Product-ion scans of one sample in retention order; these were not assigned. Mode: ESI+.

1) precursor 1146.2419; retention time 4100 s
BEGIN PEAKS
533.568;88,
552.703;554,
585.535;130,
592.928;88,
593.890;94,
594.794;999,
968.215;101,
1086.744;90,
1090.275;89,
1128.059;107
END PEAKS

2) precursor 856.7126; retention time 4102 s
BEGIN PEAKS
184.040;999,
537.745;28,
592.628;26,
673.896;20,
771.739;20,
796.792;39,
798.846;33,
837.962;37,
839.012;131,
839.929;39
END PEAKS

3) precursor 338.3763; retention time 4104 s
BEGIN PEAKS
111.006;38,
240.238;67,
268.232;43,
278.261;45,
282.331;59,
296.261;45,
303.356;375,
320.293;238,
321.300;999,
322.136;44
END PEAKS

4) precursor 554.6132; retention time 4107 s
BEGIN PEAKS
535.849;999,
536.854;57
END PEAKS

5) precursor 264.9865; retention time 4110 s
BEGIN PEAKS
95.085;34,
97.101;33,
109.101;28,
135.117;26,
221.993;34,
222.977;999,
223.978;759,
224.979;199,
247.242;76,
264.987;548
END PEAKS

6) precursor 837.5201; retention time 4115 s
BEGIN PEAKS
333.405;23,
340.091;140,
444.245;10,
445.520;491,
463.507;999,
778.846;15,
818.812;13,
819.872;33,
820.637;90
END PEAKS

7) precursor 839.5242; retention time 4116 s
BEGIN PEAKS
445.517;541,
446.532;333,
447.536;653,
463.520;899,
464.536;555,
465.527;999,
779.769;230,
780.669;338,
792.672;231,
822.330;463
END PEAKS

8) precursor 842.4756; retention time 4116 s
BEGIN PEAKS
183.974;114,
392.305;105,
495.462;384,
521.455;999,
569.563;166,
597.517;368,
625.606;201,
823.999;207,
825.130;352,
825.783;996
END PEAKS

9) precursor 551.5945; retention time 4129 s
BEGIN PEAKS
534.702;999
END PEAKS

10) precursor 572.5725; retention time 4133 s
BEGIN PEAKS
95.085;42,
100.112;16,
109.101;41,
123.116;26,
138.898;16,
165.101;15,
177.198;16,
248.237;15,
448.812;17,
572.570;999
END PEAKS

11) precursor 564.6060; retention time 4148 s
BEGIN PEAKS
548.767;999
END PEAKS

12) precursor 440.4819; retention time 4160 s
BEGIN PEAKS
272.321;48,
282.301;999,
300.352;194,
310.349;37,
352.412;511,
353.411;76,
381.282;36,
384.441;129,
422.406;88,
423.411;107
END PEAKS

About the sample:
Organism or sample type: Homo sapiens
Acquired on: LTQ Orbitrap Velos
Time: 18 hours
Material: Calu-3 2B4 cells
Treatment: MERS-CoV delta4b mutant infection
Method: lipidomics, positive mode
Data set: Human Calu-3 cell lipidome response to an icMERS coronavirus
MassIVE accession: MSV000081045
